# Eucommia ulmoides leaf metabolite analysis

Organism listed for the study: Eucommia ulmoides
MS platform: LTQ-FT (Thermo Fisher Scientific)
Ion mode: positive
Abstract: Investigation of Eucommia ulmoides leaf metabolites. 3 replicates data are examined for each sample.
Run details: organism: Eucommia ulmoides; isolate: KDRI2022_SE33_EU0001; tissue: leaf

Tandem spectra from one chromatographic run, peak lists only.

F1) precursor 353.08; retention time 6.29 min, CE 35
159.15 50
173.06 39
190.90 43
207.06 44
219.06 49
233.36 63
261.08 100
273.13 41
297.15 41
305.67 50
307.29 62
308.59 99
309.30 50
335.21 51

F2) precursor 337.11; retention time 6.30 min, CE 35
130.21 3
175.03 100
185.17 12
217.19 4
225.19 2
235.06 3
247.20 3
249.09 3
261.02 2
283.12 2
295.13 3
305.28 2
309.44 3
319.20 28

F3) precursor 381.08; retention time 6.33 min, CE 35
200.99 82
219.10 76
239.00 2
312.06 37
313.06 100
364.10 1

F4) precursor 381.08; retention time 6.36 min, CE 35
147.21 1
201.07 82
217.30 1
219.01 100
235.02 1
277.32 2
311.95 28
313.08 76

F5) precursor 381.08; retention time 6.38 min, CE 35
201.06 93
204.29 1
219.09 100
247.10 1
311.99 18
313.04 43
339.27 1
363.07 1

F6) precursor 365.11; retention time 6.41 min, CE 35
185.05 69
203.04 100

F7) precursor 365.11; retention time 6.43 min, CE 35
185.03 66
203.13 100

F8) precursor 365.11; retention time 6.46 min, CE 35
185.11 65
203.07 100

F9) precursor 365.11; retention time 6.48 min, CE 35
185.05 65
203.04 100

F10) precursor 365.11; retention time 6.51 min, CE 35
185.13 71
203.07 100

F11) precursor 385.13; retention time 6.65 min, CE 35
111.08 2
129.03 4
139.06 3
147.07 11
157.04 4
175.13 1
193.03 100
223.22 1
289.12 11
367.08 1

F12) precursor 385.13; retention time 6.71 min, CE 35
129.08 3
139.10 3
147.06 10
157.04 6
193.10 100
223.19 1
289.02 21
303.16 1
367.15 2

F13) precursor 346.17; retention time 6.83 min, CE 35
167.07 9
184.09 25
187.22 9
215.15 18
245.29 9
250.08 100
255.93 13
264.96 20
282.03 10
302.10 6
316.20 54
318.03 8
328.18 35
329.01 16

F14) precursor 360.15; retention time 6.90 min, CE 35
162.96 5
198.20 5
245.79 4
254.67 26
263.48 66
264.15 11
288.89 8
306.47 5
315.65 4
316.29 4
324.76 62
341.85 38
342.89 52
350.67 100

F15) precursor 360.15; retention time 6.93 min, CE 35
198.03 4
254.64 14
263.58 100
277.00 3
279.06 2
284.71 2
293.77 3
306.74 3
324.16 7
325.01 17
341.55 14
342.23 11
343.00 10
350.61 76

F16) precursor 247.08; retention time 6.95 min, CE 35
167.02 3
169.04 1
174.06 6
175.11 10
185.13 4
229.04 100

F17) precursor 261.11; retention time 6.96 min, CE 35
145.08 2
146.13 3
163.08 100

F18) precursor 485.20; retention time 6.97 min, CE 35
156.08 18
162.08 20
219.24 17
271.43 11
321.16 19
323.15 19
339.19 21
356.24 21
357.21 20
421.97 15
423.42 13
441.30 16
467.14 100
468.21 41

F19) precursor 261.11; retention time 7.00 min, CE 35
145.09 2
146.07 3
163.07 100

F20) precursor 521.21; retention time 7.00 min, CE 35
163.10 26
261.06 100
346.21 5
364.38 10
390.90 12
441.31 3
485.33 4
503.42 27

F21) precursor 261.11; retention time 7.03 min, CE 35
145.06 2
146.14 2
163.11 100

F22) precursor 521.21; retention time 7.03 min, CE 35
163.07 100
260.90 79
308.80 16
359.11 80
359.87 7
369.37 10
373.79 10
375.32 55
386.77 19
458.28 10
461.76 10
475.10 10
477.37 19
503.24 10

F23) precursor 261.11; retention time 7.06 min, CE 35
145.08 2
146.13 3
163.08 100

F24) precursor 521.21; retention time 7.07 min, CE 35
163.07 57
253.21 21
261.12 100
345.13 56
359.47 30
378.29 31
430.97 35
433.39 26
439.26 20
443.18 25
478.53 32
489.19 26
503.11 78
504.31 28

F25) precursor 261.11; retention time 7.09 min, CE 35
145.09 2
146.14 3
163.07 100

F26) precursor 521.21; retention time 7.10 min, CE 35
163.11 91
260.88 76
330.35 31
345.31 62
360.24 83
372.23 78
389.24 40
391.06 37
423.05 77
431.07 78
460.74 52
491.18 36
503.10 100
504.14 37

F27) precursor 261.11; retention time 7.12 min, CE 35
145.08 2
146.11 3
163.07 100

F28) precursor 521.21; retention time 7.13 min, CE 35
339.70 65
345.08 55
348.12 62
358.87 68
376.18 46
382.34 49
387.16 63
401.27 54
405.23 85
446.72 79
491.19 47
502.73 67
503.44 100
511.95 47

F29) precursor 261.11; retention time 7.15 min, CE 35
145.07 2
146.08 3
163.07 100

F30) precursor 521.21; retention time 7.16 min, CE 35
179.17 13
278.19 13
297.33 12
305.05 12
328.74 25
345.24 26
359.16 32
365.18 98
387.09 46
423.01 17
431.18 12
472.91 15
490.96 12
503.25 100

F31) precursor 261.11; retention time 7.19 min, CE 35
145.09 2
146.13 2
163.08 100
229.09 1

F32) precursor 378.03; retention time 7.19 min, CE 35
309.95 100

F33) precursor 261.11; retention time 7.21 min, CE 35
145.04 2
146.00 3
163.08 100
228.99 1

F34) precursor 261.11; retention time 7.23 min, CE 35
145.09 2
146.05 3
163.07 100
229.07 2

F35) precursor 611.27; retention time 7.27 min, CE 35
195.08 13
196.11 6
366.20 12
369.24 10
397.34 45
398.29 85
399.31 16
436.21 7
437.23 13
448.26 44
449.28 100
450.26 19
578.27 29
579.27 8

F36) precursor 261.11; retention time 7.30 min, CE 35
116.09 1
145.08 2
146.13 3
163.09 100
229.09 4
243.17 1

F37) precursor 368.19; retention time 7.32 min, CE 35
135.16 6
188.97 16
206.11 11
278.24 12
286.88 33
301.13 13
308.10 22
324.17 8
332.12 24
333.08 9
336.12 15
350.12 94
351.02 100
359.30 8

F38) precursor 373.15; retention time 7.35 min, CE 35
185.14 5
193.15 20
203.16 58
211.15 100
253.16 9
276.39 7
283.11 3
292.19 3
295.24 3
313.13 3
325.13 7
326.93 5
353.17 3
355.12 55

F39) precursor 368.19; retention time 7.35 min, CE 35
135.22 8
156.20 9
205.12 9
206.17 17
278.03 24
286.27 18
287.27 17
308.18 30
332.06 11
333.08 14
336.30 21
340.31 7
350.11 100
350.95 36

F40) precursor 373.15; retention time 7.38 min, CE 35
185.09 8
193.16 14
203.16 57
211.14 100
253.21 11
275.67 2
277.12 4
283.32 5
305.93 2
325.17 7
327.20 5
353.02 6
355.18 68
364.31 3

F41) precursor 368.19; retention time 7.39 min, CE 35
135.05 5
189.06 11
206.16 7
271.22 6
277.85 12
287.30 16
301.06 8
308.25 11
324.22 6
332.07 12
332.95 5
350.07 59
350.95 100
358.94 5

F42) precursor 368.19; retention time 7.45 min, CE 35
188.82 26
206.13 12
272.11 14
286.97 44
301.09 37
308.27 22
310.19 23
311.51 19
323.89 15
331.92 27
336.26 13
350.11 100
351.01 85
359.20 14

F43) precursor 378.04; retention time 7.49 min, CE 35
309.99 100

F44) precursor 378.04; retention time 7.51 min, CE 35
309.96 100

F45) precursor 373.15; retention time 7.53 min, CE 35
147.15 3
185.08 7
193.15 24
195.17 4
200.88 3
203.06 54
211.11 100
253.11 10
277.21 3
283.09 5
325.06 9
327.15 6
329.14 3
355.15 73

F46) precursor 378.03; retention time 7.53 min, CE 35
309.94 100

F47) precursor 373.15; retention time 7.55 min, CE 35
185.16 5
193.12 19
203.07 52
211.12 100
212.08 3
253.13 11
255.41 4
277.10 5
283.12 4
291.29 3
325.18 15
343.21 3
355.21 60
356.19 6

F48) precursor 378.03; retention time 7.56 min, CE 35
309.97 100

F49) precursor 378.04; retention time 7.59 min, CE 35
309.95 100

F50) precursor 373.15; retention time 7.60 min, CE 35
185.08 5
193.16 20
203.07 51
211.17 100
253.11 6
277.09 6
278.16 2
283.17 3
307.33 2
313.11 3
325.23 6
327.10 3
355.22 39
364.25 5

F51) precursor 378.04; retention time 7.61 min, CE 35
309.99 100

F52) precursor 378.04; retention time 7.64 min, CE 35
309.96 100

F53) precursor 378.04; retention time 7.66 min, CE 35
309.99 100

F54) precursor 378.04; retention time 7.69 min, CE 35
309.98 100

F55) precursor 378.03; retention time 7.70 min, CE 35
309.98 100

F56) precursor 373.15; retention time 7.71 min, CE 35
185.07 2
193.12 15
203.14 61
211.09 100
212.25 2
253.19 9
267.02 2
277.18 18
283.30 2
325.24 11
327.22 3
343.26 4
355.16 46
364.08 12

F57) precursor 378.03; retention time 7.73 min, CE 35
309.96 100

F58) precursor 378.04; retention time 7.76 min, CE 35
309.98 100

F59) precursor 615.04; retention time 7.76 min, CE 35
316.96 1
361.07 1
405.02 16
422.97 100

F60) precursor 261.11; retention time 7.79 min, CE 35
145.17 2
146.15 3
163.06 100

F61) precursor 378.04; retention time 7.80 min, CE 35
309.97 100

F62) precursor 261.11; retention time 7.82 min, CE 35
116.12 1
145.15 2
146.06 2
163.05 100

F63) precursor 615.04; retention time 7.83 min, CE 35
317.01 1
361.07 1
405.00 17
423.01 100

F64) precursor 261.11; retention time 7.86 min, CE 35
145.12 2
146.13 3
163.09 100

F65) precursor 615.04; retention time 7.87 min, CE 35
316.96 1
404.98 15
423.00 100

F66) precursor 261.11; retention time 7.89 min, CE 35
145.04 2
146.13 3
163.09 100

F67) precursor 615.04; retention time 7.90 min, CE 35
316.98 2
361.08 1
405.01 17
422.99 100

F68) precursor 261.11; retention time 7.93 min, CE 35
145.07 2
146.14 3
163.07 100

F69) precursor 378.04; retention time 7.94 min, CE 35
309.95 100

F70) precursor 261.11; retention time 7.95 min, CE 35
145.07 2
146.07 3
163.08 100

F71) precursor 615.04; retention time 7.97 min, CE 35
317.06 1
405.01 16
422.98 100

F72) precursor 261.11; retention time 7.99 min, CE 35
145.08 2
146.07 3
163.06 100

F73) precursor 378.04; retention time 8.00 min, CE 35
309.97 100

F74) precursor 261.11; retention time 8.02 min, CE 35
145.06 2
146.11 3
163.08 100

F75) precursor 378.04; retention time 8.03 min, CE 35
309.97 100

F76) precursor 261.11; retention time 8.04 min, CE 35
145.07 2
146.07 3
163.10 100

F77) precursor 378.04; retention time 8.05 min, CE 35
309.97 100

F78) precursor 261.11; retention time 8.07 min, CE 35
145.09 2
146.10 2
163.07 100

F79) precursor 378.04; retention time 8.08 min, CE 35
309.98 100

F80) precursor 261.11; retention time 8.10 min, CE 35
145.08 2
146.11 2
163.09 100

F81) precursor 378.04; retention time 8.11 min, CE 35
309.98 100

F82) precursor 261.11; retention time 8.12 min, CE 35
145.09 2
146.14 3
163.07 100

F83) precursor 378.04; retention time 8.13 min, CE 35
309.97 100

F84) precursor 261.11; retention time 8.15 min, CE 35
145.07 2
146.15 3
163.08 100

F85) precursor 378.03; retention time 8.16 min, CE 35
309.97 100

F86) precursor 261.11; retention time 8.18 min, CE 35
116.03 1
145.07 2
146.13 3
163.10 100

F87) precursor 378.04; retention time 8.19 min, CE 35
309.95 100

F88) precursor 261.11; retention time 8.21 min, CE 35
145.07 2
146.05 3
163.07 100

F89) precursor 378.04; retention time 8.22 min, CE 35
309.95 100

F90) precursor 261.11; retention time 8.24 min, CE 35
145.08 2
146.13 3
163.09 100
215.24 1

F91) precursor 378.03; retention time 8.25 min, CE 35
309.98 100
